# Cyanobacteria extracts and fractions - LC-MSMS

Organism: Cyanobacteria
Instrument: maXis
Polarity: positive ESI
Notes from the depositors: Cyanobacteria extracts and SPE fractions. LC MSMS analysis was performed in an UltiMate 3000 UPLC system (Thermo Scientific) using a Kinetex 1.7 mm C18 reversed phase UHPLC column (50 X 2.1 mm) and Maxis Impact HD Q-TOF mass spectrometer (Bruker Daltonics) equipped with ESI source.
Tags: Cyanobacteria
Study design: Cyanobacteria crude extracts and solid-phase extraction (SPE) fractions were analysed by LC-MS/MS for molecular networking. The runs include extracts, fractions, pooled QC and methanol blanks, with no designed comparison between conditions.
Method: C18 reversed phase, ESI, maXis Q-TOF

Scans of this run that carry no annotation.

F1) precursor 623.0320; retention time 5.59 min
331.943/991|393.964/1928|413.970/1234|415.966/1182|455.982/1723|475.990/2155|477.985/3298|540.004/8610|558.015/2753|623.032/10000

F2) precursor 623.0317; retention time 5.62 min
331.945/1155|393.963/2013|413.971/1017|415.966/1225|455.982/1650|475.989/1938|477.986/3289|540.004/8681|558.015/2916|623.032/10000

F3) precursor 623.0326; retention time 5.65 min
331.944/1014|393.963/1757|413.971/1253|415.965/1030|455.982/1621|475.989/1741|477.985/3039|540.004/8088|558.017/2809|623.032/10000

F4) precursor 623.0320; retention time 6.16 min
331.944/986|393.963/1919|413.971/1190|415.967/1147|455.983/1477|475.988/1908|477.985/3366|540.004/7812|558.016/2502|623.032/10000

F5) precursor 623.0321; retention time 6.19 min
331.944/1022|393.964/1888|413.971/1187|415.966/1015|455.982/1484|475.989/1674|477.985/3346|540.005/8375|558.015/2662|623.032/10000

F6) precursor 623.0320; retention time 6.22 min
331.945/1008|393.964/2000|413.971/1049|415.967/1048|455.982/1513|475.990/1648|477.985/3268|540.003/8451|558.015/2605|623.031/10000

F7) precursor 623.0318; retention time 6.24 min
331.944/1064|393.963/1802|413.970/1112|415.966/1014|455.981/1594|475.990/1731|477.986/3056|540.004/8497|558.015/2694|623.032/10000

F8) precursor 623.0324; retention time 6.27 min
331.943/1066|393.964/1581|413.970/1240|415.967/979|455.983/1527|475.990/1823|477.986/2934|540.004/7725|558.014/2494|623.032/10000

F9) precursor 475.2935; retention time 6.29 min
251.032/7910|252.039/611|307.098/10000|308.108/1022|363.164/4050|363.211/486|364.163/880

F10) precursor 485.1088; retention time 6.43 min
80.917/193|280.892/130|477.262/130|485.109/10000

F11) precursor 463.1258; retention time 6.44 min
207.014/1924|223.046/4109|224.045/1320|225.027/10000|226.026/1608|227.023/1079|281.039/2957|284.994/1357|299.050/9429|300.050/2427

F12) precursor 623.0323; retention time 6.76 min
393.964/1923|413.970/1200|415.965/1263|455.984/1768|475.990/2186|477.986/3502|540.004/8298|541.006/967|558.016/2974|623.033/10000

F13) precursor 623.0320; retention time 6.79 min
331.943/1099|393.965/1769|413.970/1357|415.965/1265|455.983/1907|475.989/1975|477.984/3493|540.004/8739|558.015/3128|623.032/10000

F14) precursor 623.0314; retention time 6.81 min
331.945/949|393.963/1802|413.969/1427|415.967/1157|455.983/1988|475.990/2091|477.986/3538|540.004/8689|558.015/2835|623.032/10000

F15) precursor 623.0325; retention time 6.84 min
331.944/1157|393.963/1984|413.969/1102|415.966/1044|455.983/1665|475.989/1740|477.986/3225|540.004/7926|558.015/2557|623.032/10000

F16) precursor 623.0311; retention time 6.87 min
331.944/976|393.963/1932|413.970/1192|415.965/937|455.983/1543|475.990/1937|477.985/2655|540.004/7786|558.015/2642|623.032/10000

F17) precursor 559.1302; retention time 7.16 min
90.947/196|128.931/253|158.942/463|184.868/177|197.113/179|216.909/234|356.828/158|556.418/179|559.130/10000

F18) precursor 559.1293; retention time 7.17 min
158.946/77|221.081/80|236.906/69|284.996/67|294.872/113|299.053/66|377.193/88|559.129/10000

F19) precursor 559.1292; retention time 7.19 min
184.870/91|223.042/53|225.024/51|226.025/52|301.053/88|301.202/62|559.129/10000

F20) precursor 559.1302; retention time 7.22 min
90.946/241|128.931/202|158.943/199|184.871/279|226.933/217|242.831/196|559.130/10000

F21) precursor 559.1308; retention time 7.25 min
80.917/363|158.942/295|226.932/286|244.830/350|284.868/303|357.056/338|378.197/291|559.130/10000

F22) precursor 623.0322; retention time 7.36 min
393.965/2074|413.970/1270|415.966/1149|455.983/1634|475.990/1996|477.986/3492|540.004/8857|541.006/1067|558.015/2802|623.031/10000

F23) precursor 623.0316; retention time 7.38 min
331.945/1151|393.964/1915|413.971/1323|415.967/1212|455.982/1764|475.990/2011|477.985/3525|540.004/8710|558.014/3132|623.032/10000

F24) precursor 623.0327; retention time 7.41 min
393.963/1955|413.972/1204|415.967/1059|455.982/1781|475.991/1777|477.986/3243|540.004/8487|541.006/1015|558.016/2810|623.032/10000

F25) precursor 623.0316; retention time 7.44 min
393.964/1750|413.971/1188|415.967/1188|455.983/1579|475.990/1822|477.985/3001|540.003/8329|541.007/917|558.015/2668|623.032/10000

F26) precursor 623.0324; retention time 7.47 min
331.943/881|393.964/1841|413.971/1064|415.967/1125|455.983/1346|475.990/1676|477.985/2998|540.004/7717|558.014/2474|623.032/10000

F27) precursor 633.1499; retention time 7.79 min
158.942/815|162.884/253|184.869/403|226.862/399|226.932/444|294.855/253|329.235/556|346.789/253|355.063/316|633.150/10000

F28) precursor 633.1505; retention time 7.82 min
184.868/130|223.048/92|294.851/86|299.047/117|355.059/68|356.066/115|357.057/89|360.024/69|362.840/62|633.150/10000

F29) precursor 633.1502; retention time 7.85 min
90.944/202|158.943/215|184.871/753|226.933/186|263.244/145|284.804/332|294.854/200|358.057/144|633.151/10000

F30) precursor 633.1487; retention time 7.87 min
184.869/1310|185.865/398|226.861/865|226.938/449|242.836/696|252.863/385|284.806/778|346.778/820|430.830/403|633.148/10000

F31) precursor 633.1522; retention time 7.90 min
184.867/1097|242.831/477|252.862/442|284.808/372|302.856/333|346.776/809|357.058/501|633.148/10000

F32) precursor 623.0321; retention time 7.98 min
393.963/1866|413.971/1132|415.965/1008|455.984/1632|475.990/1767|477.985/3085|540.003/8410|541.006/995|558.014/2467|623.031/10000

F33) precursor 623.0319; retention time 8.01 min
393.963/2053|413.971/1074|415.966/1180|455.984/1480|475.990/1729|477.985/3228|540.004/8234|541.006/1095|558.015/2626|623.032/10000

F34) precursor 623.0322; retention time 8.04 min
393.963/1557|413.970/1015|415.968/1011|455.983/1511|475.988/1615|477.985/2845|540.003/7498|541.007/872|558.016/2651|623.032/10000

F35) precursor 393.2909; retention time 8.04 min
121.009/427|149.001/10000|150.006/806|151.010/485|184.868/1497|393.290/2139

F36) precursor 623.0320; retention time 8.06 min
331.944/1256|393.964/2250|413.971/1261|415.966/1158|455.983/1993|475.990/2224|477.985/3400|540.004/9145|558.015/2837|623.032/10000

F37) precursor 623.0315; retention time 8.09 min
331.944/1044|393.963/1969|413.971/1380|415.966/1227|455.983/1537|475.988/1651|477.985/3112|540.004/8125|558.015/2821|623.032/10000

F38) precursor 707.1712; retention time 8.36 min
184.868/385|284.801/522|285.800/135|336.915/145|346.784/157|357.058/264|358.055/119|361.022/161|446.715/133|707.171/10000

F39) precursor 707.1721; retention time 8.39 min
184.872/361|200.933/334|224.052/155|284.805/170|301.045/173|342.762/173|346.780/196|356.063/328|360.014/173|707.171/10000

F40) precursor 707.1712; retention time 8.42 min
184.870/2128|200.935/1620|206.875/556|252.858/522|262.852/570|284.803/1229|299.070/535|344.762/611|346.787/734|707.169/10000

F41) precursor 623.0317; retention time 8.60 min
331.944/1030|393.962/1912|413.971/1248|415.966/1287|455.984/1700|475.990/2019|477.985/3164|540.005/8992|558.015/2913|623.032/10000

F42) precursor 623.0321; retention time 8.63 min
331.944/1038|393.964/1999|413.970/1384|415.966/1217|455.982/1816|475.990/2010|477.985/3323|540.004/8590|558.014/2693|623.031/10000

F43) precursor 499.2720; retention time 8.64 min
107.942/187|158.943/793|180.899/156|184.870/1621|226.933/213|284.802/548|291.187/154|348.776/150|497.276/172|499.271/10000

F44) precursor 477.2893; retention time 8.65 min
147.095/1311|176.991/460|184.872/1083|253.029/10000|254.031/606|271.044/516|309.094/4468|310.100/1045|365.160/2876|366.163/812

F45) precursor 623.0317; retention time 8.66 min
331.945/957|393.964/1571|413.971/887|415.966/1135|455.983/1480|475.990/1834|477.986/3258|540.003/8439|558.014/2394|623.032/10000

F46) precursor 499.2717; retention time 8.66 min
162.884/1005|184.868/4263|185.872/1141|190.884/552|226.936/756|252.864/816|284.802/3757|346.782/741|497.273/544|499.272/10000

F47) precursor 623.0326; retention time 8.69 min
393.963/1631|413.970/929|415.966/1109|455.982/1279|475.990/1472|477.985/3047|540.004/8041|541.007/737|558.016/2366|623.032/10000

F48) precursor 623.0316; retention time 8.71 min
331.944/1071|393.964/1799|413.971/1048|415.966/1199|455.982/1849|475.989/2015|477.985/3331|540.005/7910|558.015/3089|623.033/10000

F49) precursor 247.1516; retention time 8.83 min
107.033/1174|124.062/10000|125.064/917|135.947/499|148.065/3220|165.091/836

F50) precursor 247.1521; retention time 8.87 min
66.001/579|80.917/621|83.032/812|107.032/614|119.935/537|124.062/10000|148.066/1420|149.061/487|165.093/1271|193.854/649

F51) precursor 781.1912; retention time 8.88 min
107.941/252|184.869/230|223.049/288|226.935/323|284.804/222|299.050/418|342.764/237|356.060/322|357.049/267|781.190/10000

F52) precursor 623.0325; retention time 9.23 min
331.944/1131|393.965/1665|413.970/1286|455.982/1546|475.990/1751|477.983/3117|540.004/8048|541.010/1073|558.015/2246|623.032/10000

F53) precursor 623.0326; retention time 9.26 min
393.964/2054|413.970/1538|415.967/1240|455.983/2099|475.991/2229|477.985/3531|540.004/8953|541.008/1234|558.015/2748|623.032/10000

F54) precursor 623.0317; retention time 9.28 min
331.944/1113|393.963/2386|415.966/1249|455.983/2204|475.991/2047|477.985/3435|540.003/8888|541.006/1144|558.015/3349|623.032/10000

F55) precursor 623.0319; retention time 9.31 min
393.962/1942|413.971/1045|415.964/1062|455.984/1996|475.991/2018|477.985/3016|540.005/8818|541.007/857|558.014/2668|623.033/10000

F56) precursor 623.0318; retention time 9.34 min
393.964/1747|413.970/1161|415.966/1218|455.981/1788|475.990/1703|477.986/3814|540.003/9206|541.006/1073|558.015/3051|623.032/10000

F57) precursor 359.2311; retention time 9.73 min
107.938/429|115.939/592|158.941/1100|161.077/447|357.197/1142|359.230/10000

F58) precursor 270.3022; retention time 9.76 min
85.071/690|134.981/508|184.186/559|186.202/3696|204.048/661|226.235/1017|227.242/690|270.303/10000

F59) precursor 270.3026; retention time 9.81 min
102.100/318|134.977/488|184.181/374|186.204/3611|187.215/332|226.237/1578|270.303/10000

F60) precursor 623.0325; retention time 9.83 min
331.945/1108|393.966/1906|415.967/1183|455.981/1588|475.994/1660|477.987/2502|540.004/7396|541.005/1384|558.014/3195|623.031/10000

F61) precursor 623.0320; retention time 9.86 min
393.964/2080|413.972/1554|415.968/1117|455.984/1660|475.988/1690|477.985/2910|540.006/7705|541.008/974|558.017/3196|623.032/10000

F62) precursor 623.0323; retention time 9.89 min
158.941/1055|216.907/1036|393.964/2199|413.971/1086|415.966/1163|475.989/1665|477.988/3391|540.003/7577|558.014/3171|623.031/10000

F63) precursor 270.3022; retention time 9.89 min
102.101/473|184.188/428|186.204/2830|187.205/473|226.240/1399|270.302/10000

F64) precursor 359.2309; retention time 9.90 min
90.947/3127|132.968/480|158.942/2358|357.176/446|357.251/486|359.232/10000

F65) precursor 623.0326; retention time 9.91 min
158.943/1615|226.934/1480|393.962/2020|413.966/1349|455.984/1736|475.991/1453|477.986/4069|540.004/10000|558.015/2356|623.032/9159

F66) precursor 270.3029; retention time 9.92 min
102.101/406|148.064/341|158.168/462|186.202/3838|187.203/457|204.042/341|226.237/1897|227.243/557|230.129/356|270.303/10000

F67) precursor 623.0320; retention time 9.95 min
158.941/1348|393.964/1844|413.973/1504|455.980/1663|475.989/2060|477.984/2182|540.003/8853|541.002/1236|558.014/2467|623.031/10000

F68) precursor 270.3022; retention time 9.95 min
132.965/555|186.203/4592|187.205/352|204.042/390|226.236/1956|227.238/621|270.303/10000

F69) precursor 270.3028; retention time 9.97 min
114.097/246|159.053/267|184.187/429|186.203/2339|188.211/271|226.239/1389|227.237/253|254.237/285|270.304/10000

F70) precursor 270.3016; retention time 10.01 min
100.085/237|184.186/654|186.203/2400|187.210/272|226.238/1357|227.245/360|270.302/10000

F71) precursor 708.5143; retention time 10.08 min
200.935/1256|439.197/1388|495.263/7383|496.265/2905|551.326/10000|552.329/3850|607.390/9282|608.394/4312|663.454/7939|664.455/3179

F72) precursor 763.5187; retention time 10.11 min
90.948/585|97.044/405|101.043/10000|102.046/428|158.943/1261|216.907/623|218.904/461|226.935/4473|294.928/585|559.517/570

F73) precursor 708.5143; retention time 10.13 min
439.198/1230|495.263/7490|496.267/2366|551.327/10000|552.331/3818|607.391/9092|608.394/4055|609.397/740|663.455/7446|664.458/3699

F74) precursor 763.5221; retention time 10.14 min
101.044/10000|102.047/466|102.099/1020|158.942/739|216.906/498|226.935/2399

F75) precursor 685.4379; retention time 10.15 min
685.438/10000

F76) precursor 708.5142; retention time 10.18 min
200.936/1070|439.200/1416|495.262/9004|496.266/2888|551.326/10000|552.332/3579|607.391/7427|608.396/3425|663.453/7427|664.457/3188

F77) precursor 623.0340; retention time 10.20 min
158.942/1237|216.908/1680|226.934/2606|393.967/1881|415.965/1286|455.979/1512|477.985/2314|540.003/8092|558.015/2554|623.033/10000

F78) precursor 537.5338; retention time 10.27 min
281.282/1664|282.266/10000|283.270/1912|299.294/1927

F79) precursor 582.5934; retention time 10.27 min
281.282/2349|282.267/10000|283.270/2469|299.294/4287|300.298/975|537.534/2200|538.535/667

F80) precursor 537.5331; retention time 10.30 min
281.282/1326|282.267/10000|283.270/1735|299.294/1781

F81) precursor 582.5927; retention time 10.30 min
226.934/508|281.283/3003|282.267/10000|283.271/1844|299.294/4204|300.298/1093|537.532/2190|538.535/578

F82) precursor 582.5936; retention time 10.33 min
90.947/506|158.942/977|226.938/728|281.281/3638|282.266/10000|283.272/2517|299.293/3452|300.297/706|537.532/1908|538.538/659

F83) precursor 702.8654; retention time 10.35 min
90.947/443|158.942/2708|226.936/10000|227.936/494|294.926/966|362.919/1270|551.329/594

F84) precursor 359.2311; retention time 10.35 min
90.948/4546|156.969/641|158.942/1805|299.140/477|357.156/504|359.232/10000

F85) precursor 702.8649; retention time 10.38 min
90.948/1062|158.943/4590|226.935/10000|227.940/490|294.926/938|362.917/1193|430.907/466|495.266/507|607.392/439

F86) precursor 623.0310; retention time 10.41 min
158.942/1458|226.936/2637|289.933/1116|415.966/1361|455.979/1514|475.988/1944|477.987/3468|540.003/7836|558.011/2459|623.031/10000

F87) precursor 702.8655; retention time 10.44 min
90.947/1184|158.943/3118|226.935/10000|227.941/709|294.927/995|362.918/919|551.331/630

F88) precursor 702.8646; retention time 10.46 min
90.947/539|158.942/2394|226.935/10000|294.926/593|362.919/1256|430.908/605

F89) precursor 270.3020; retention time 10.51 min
85.072/230|102.100/323|184.184/262|186.202/2839|187.208/421|204.046/268|226.237/1549|227.239/815|270.302/10000

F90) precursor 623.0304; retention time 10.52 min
90.947/1111|226.934/1984|393.965/1422|455.980/1400|475.993/1596|477.985/3193|540.003/7961|541.005/1142|558.016/2457|623.032/10000

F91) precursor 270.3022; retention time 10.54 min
71.056/294|114.101/294|184.188/328|185.188/317|186.202/4080|187.204/627|204.039/370|226.235/1616|227.237/559|270.303/10000

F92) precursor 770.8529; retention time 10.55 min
90.946/559|158.942/3335|216.904/418|226.934/10000|227.939/460|294.930/1072|362.920/1766|430.907/836

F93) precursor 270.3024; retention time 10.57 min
184.185/238|186.203/4971|204.043/199|226.236/1399|230.125/250|270.302/10000

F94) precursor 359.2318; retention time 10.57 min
90.947/5005|156.963/779|158.943/1837|161.078/506|222.961/869|357.153/793|359.231/10000

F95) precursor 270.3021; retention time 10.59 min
83.057/216|102.100/446|116.949/207|184.187/423|185.190/248|186.203/2773|187.208/379|226.238/1852|268.251/337|270.302/10000

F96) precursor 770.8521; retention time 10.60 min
158.943/2300|226.936/10000|294.930/947|362.917/2064|430.908/1226

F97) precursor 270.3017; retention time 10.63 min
85.072/519|132.964/594|186.202/4731|187.210/378|202.025/453|226.236/1887|227.243/321|268.251/490|270.301/10000

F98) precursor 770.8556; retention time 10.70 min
90.948/735|158.942/1804|226.935/10000|294.928/817|362.917/2028|430.906/1050

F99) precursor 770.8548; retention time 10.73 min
90.947/845|158.943/1534|216.905/475|226.936/10000|294.929/1096|362.917/1844|430.907/901

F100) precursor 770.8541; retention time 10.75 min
158.942/1941|226.935/10000|227.939/474|294.925/985|362.919/1847|430.909/1777

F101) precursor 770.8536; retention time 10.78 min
90.949/799|158.941/1775|226.935/10000|227.939/602|294.929/942|362.917/2461|430.906/1508

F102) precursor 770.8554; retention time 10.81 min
90.947/867|158.941/2810|226.936/10000|292.946/484|294.925/1451|362.918/2224|430.909/893|768.745/468

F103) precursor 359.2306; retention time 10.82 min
90.947/3459|156.967/382|158.943/2556|224.013/410|226.936/854|357.197/826|359.230/10000

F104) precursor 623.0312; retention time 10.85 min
226.939/2278|393.962/1304|413.969/1636|415.968/1464|455.983/1387|475.988/1236|477.989/3702|540.002/8449|558.012/2429|623.031/10000

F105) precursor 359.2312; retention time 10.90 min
90.947/3286|138.824/730|156.965/776|158.942/2725|226.933/1213|357.164/482|357.192/991|359.232/10000

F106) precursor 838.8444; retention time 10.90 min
158.942/1823|226.936/10000|294.927/1926|362.916/3396|430.908/3330|498.895/584|566.890/758

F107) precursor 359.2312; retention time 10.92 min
64.946/546|90.947/7344|156.964/847|158.942/3855|221.060/495|222.960/517|226.935/1658|357.133/495|357.196/1012|359.230/10000

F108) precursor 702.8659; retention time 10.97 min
90.948/584|158.943/2246|226.936/10000|227.938/558|294.926/1057|362.915/1835|430.910/869

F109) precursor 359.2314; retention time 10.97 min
90.947/5815|107.058/548|156.962/757|158.942/2585|222.960/803|226.935/1475|357.196/666|359.231/10000

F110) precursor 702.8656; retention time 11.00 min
90.948/486|158.943/3386|226.935/10000|294.927/773|362.919/1361

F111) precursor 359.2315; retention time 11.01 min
90.948/5552|154.966/513|156.961/649|158.942/2542|185.099/626|189.105/618|226.933/762|357.193/1735|359.232/10000

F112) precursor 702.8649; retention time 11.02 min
90.947/840|158.943/3035|226.936/10000|227.938/740|294.930/777|362.917/1027

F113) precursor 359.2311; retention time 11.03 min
90.948/3850|156.968/986|158.942/2384|222.956/421|226.939/741|359.229/10000

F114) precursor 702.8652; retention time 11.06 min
90.947/1058|158.943/3835|226.936/10000|227.936/467|294.924/1146|362.917/1138|430.907/414

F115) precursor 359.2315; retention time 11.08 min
90.947/2292|158.942/3240|226.933/585|299.144/381|357.195/434|357.262/327|359.232/10000

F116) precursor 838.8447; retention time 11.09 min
158.941/1211|226.935/10000|292.950/445|294.928/1508|362.919/3040|430.904/2610|498.898/499

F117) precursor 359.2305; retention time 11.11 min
90.947/5869|156.969/804|158.940/2041|162.985/452|226.936/1809|357.193/1344|359.230/10000

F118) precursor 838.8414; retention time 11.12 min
90.946/478|158.942/975|226.934/10000|294.929/1633|362.916/3384|430.906/2764|498.901/491
